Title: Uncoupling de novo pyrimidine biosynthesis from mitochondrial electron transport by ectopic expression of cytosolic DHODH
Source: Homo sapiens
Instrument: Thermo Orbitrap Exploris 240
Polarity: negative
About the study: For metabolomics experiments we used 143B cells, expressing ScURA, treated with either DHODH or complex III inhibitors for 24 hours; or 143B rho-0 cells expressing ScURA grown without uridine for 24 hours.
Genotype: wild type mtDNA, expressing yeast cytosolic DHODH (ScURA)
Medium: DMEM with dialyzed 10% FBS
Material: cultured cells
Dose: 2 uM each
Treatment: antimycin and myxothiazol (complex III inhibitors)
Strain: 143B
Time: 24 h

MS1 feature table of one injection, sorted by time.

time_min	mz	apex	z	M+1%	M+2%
8.01	168.043	5.4e5	-	-	-
8.01	842.297	5.3e5	1	28	-
8.01	328.128	2.6e5	-	-	-
8.01	864.279	1.1e5	-	-	-
8.03	695.244	7.8e5	-	-	-
8.03	61.000	5.9e5	-	-	-
8.03	115.004	4.2e5	-	-	-
8.03	152.012	3.4e5	-	-	-
8.03	512.177	2.0e5	-	-	-
8.03	60.981	1.8e5	-	-	-
8.04	122.985	5.4e5	-	-	-
8.04	183.062	4.4e5	-	-	-
8.04	167.035	2.0e5	-	-	-
8.06	427.125	4.1e5	-	-	-
8.06	365.124	2.4e5	-	-	-
8.06	175.038	1.7e5	-	-	-
8.06	281.161	1.6e5	-	-	-
8.07	226.863	4.8e5	-	-	-
8.07	218.035	3.3e5	-	-	-
8.07	548.191	3.3e5	-	-	-
8.07	534.159	1.8e5	-	-	-
8.07	166.994	1.3e5	-	-	-
8.09	287.101	3.8e5	-	-	-
8.09	128.997	2.5e5	-	-	-
8.09	100.040	1.7e5	-	-	-
8.09	273.070	1.3e5	-	-	-
8.10	61.000	5.7e5	-	-	-
8.12	130.051	7.5e5	-	-	-
8.12	114.020	7.2e5	-	-	-
8.12	86.025	1.6e5	-	-	-
8.12	96.009	1.5e5	-	-	-
8.14	272.054	6.8e5	-	-	-
8.14	156.030	4.6e5	-	-	-
8.14	165.041	2.0e5	-	-	-
8.14	112.040	1.7e5	-	-	-
8.15	328.058	3.0e5	-	-	-
8.15	243.099	2.5e5	-	-	-
8.17	351.093	3.1e5	-	-	-
8.20	789.140	3.1e5	-	-	-
8.20	67.342	2.6e5	-	-	-
8.20	247.093	2.3e5	-	-	-
8.20	488.162	2.0e5	-	-	-
8.20	281.160	1.9e5	-	-	-
8.20	293.176	1.2e5	-	-	-
8.21	61.000	7.6e5	-	-	-
8.21	213.186	1.8e5	-	-	-
8.21	89.043	1.6e5	-	-	-
8.21	227.165	1.5e5	-	-	-
8.23	60.991	8.3e5	-	-	-
8.23	273.038	8.1e5	-	-	-
8.23	100.986	1.7e5	-	-	-
8.24	94.981	1.4e6	-	-	-
8.24	229.083	3.1e5	-	-	-
8.24	811.122	2.0e5	-	-	-
8.24	103.999	2.0e5	-	-	-
8.24	170.997	1.7e5	-	-	-
8.24	318.060	1.5e5	-	-	-
8.26	300.049	7.6e5	-	-	-
8.26	346.054	2.6e5	-	-	-
8.26	352.996	1.8e5	-	-	-
8.26	775.109	1.4e5	-	-	-
8.28	131.071	2.0e5	-	-	-
8.29	61.000	6.1e5	-	-	-
8.29	233.078	2.9e5	-	-	-
8.29	478.090	2.7e5	-	-	-
8.29	203.067	2.6e5	-	-	-
8.29	474.146	2.6e5	-	-	-
8.29	354.072	1.7e5	-	-	-
8.29	100.040	1.4e5	-	-	-
8.29	118.993	1.3e5	-	-	-
8.31	301.065	1.5e5	-	-	-
8.32	304.044	5.5e5	-	-	-
8.32	134.047	3.6e5	-	-	-
8.32	513.122	2.6e5	-	-	-
8.34	147.030	1.6e6	-	-	-
8.34	67.342	1.4e6	-	-	-
8.34	270.932	1.1e6	-	-	-
8.34	343.019	8.3e5	-	-	-
8.35	194.906	5.5e5	-	-	-
8.35	274.104	2.3e5	-	-	-
8.35	800.070	1.8e5	-	-	-
8.35	113.024	1.5e5	-	-	-
8.37	205.960	3.7e5	-	-	-
8.37	192.988	2.0e5	-	-	-
8.37	255.224	1.9e5	-	-	-
8.37	143.035	1.6e5	-	-	-
8.38	319.044	2.8e5	-	-	-
8.38	323.029	2.2e5	-	-	-
8.38	105.056	1.3e5	-	-	-
8.40	103.004	2.2e5	-	-	-
8.40	115.076	2.1e5	-	-	-
8.40	726.032	1.8e5	-	-	-
8.40	205.160	1.5e5	-	-	-
8.41	628.557	3.6e5	-	-	-
8.43	634.033	3.6e5	2	85	-
8.43	163.062	3.1e5	-	-	-
8.43	270.215	2.0e5	-	-	-
8.45	609.082	9.7e5	-	-	-
8.45	129.019	4.4e5	-	-	-
8.46	606.048	5.3e5	-	-	-
8.46	268.916	3.3e5	-	-	-
8.46	259.022	2.2e5	-	-	-
8.46	430.993	1.6e5	-	-	-
8.49	684.051	3.9e5	-	-	-
8.51	67.454	8.8e5	-	-	-
8.51	629.059	6.2e5	-	-	-
8.51	151.520	4.0e5	-	-	-
8.51	168.991	3.6e5	-	-	-
8.51	705.999	3.0e5	-	-	-
8.51	258.038	2.8e5	-	-	-
8.51	636.038	1.7e5	-	-	-
8.51	118.993	1.4e5	-	-	-
8.52	60.987	6.2e5	-	-	-
8.52	99.009	5.4e5	-	-	-
8.52	303.536	5.0e5	-	-	-
8.52	776.072	2.7e5	-	-	-
8.52	82.030	2.6e5	-	-	-
8.52	117.022	2.6e5	-	-	-
8.52	87.045	2.4e5	-	-	-
8.54	613.140	8.4e5	1	26	-
8.54	148.033	4.4e5	-	-	-
8.54	202.072	3.6e5	-	-	-
8.55	182.964	6.4e5	-	-	-
8.55	90.971	1.8e5	-	-	-
8.55	104.035	1.5e5	-	-	-
8.55	185.155	1.5e5	-	-	-
8.57	255.237	4.4e5	-	-	-
8.57	650.038	3.6e5	-	-	-
8.57	165.041	1.5e5	-	-	-
8.59	80.965	5.0e5	-	-	-
8.59	255.224	1.8e5	-	-	-
8.60	297.107	2.3e5	-	-	-
8.60	213.149	2.1e5	-	-	-
8.60	134.047	1.4e5	-	-	-
8.62	89.043	1.7e5	-	-	-
8.62	205.160	1.7e5	-	-	-
8.63	199.000	2.3e5	-	-	-
8.65	101.024	1.7e6	-	-	-
8.65	94.981	1.1e6	-	-	-
8.66	726.033	4.3e5	-	-	-
8.66	271.228	2.3e5	-	-	-
8.68	196.895	1.6e6	-	-	-
8.68	229.012	7.3e5	-	-	-
8.68	326.989	6.7e5	-	-	-
8.68	523.999	4.1e5	-	-	-
8.68	259.022	2.2e5	-	-	-
8.70	194.997	7.1e5	-	-	-
8.70	60.986	7.0e5	-	-	-
8.70	216.928	6.7e5	-	-	-
8.70	60.982	2.7e5	-	-	-
8.70	185.082	1.8e5	-	-	-
8.71	608.836	3.9e5	-	-	-
8.71	402.994	2.6e5	-	-	-
8.73	143.071	2.7e5	-	-	-
8.76	198.918	2.4e5	-	-	-
8.79	179.056	1.4e6	-	-	-
8.79	176.930	6.7e5	-	-	-
8.80	128.035	4.8e5	-	-	-
8.82	294.928	1.7e6	-	-	-
8.82	334.880	7.8e5	-	-	-
8.82	880.783	6.9e5	-	-	-
8.84	840.309	9.8e5	-	-	-
8.85	791.321	1.5e6	-	-	-
8.85	333.059	8.3e5	-	-	-
8.85	134.943	6.0e5	-	-	-
8.85	174.947	4.5e5	-	-	-
8.85	392.904	3.8e5	-	-	-
8.87	132.946	1.7e6	-	-	-
8.87	782.808	1.2e6	-	-	-
8.87	226.862	1.1e6	-	-	-
8.87	156.946	5.1e5	-	-	-
8.88	96.975	4.4e5	-	-	-
8.88	88.004	4.1e5	-	-	-
8.88	570.910	3.4e5	-	-	-
8.90	742.332	7.6e5	-	-	-
8.90	254.913	6.8e5	-	-	-
8.90	272.934	6.3e5	-	-	-
8.90	472.933	4.4e5	-	-	-
8.91	199.134	2.8e5	-	-	-
8.93	230.991	3.9e5	-	-	-
8.93	157.087	3.8e5	-	-	-
8.95	356.999	1.0e6	-	-	-
8.95	98.967	9.5e5	-	-	-
8.96	259.022	1.4e6	-	-	-
8.96	128.035	1.1e6	-	-	-
8.96	276.980	5.7e5	-	-	-
8.96	71.014	3.2e5	-	-	-
8.96	161.046	3.0e5	-	-	-
8.96	376.952	2.3e5	-	-	-
8.96	221.060	2.2e5	-	-	-
8.96	82.030	2.1e5	-	-	-
8.98	241.217	4.4e5	-	-	-
8.98	162.982	4.2e5	-	-	-
8.98	513.822	2.2e5	-	-	-
8.99	115.004	7.1e5	-	-	-
9.01	534.804	3.0e5	-	-	-
9.01	706.812	3.0e5	-	-	-
9.01	131.035	2.3e5	-	-	-
9.01	113.024	1.9e5	-	-	-
9.03	480.981	3.2e5	-	-	-
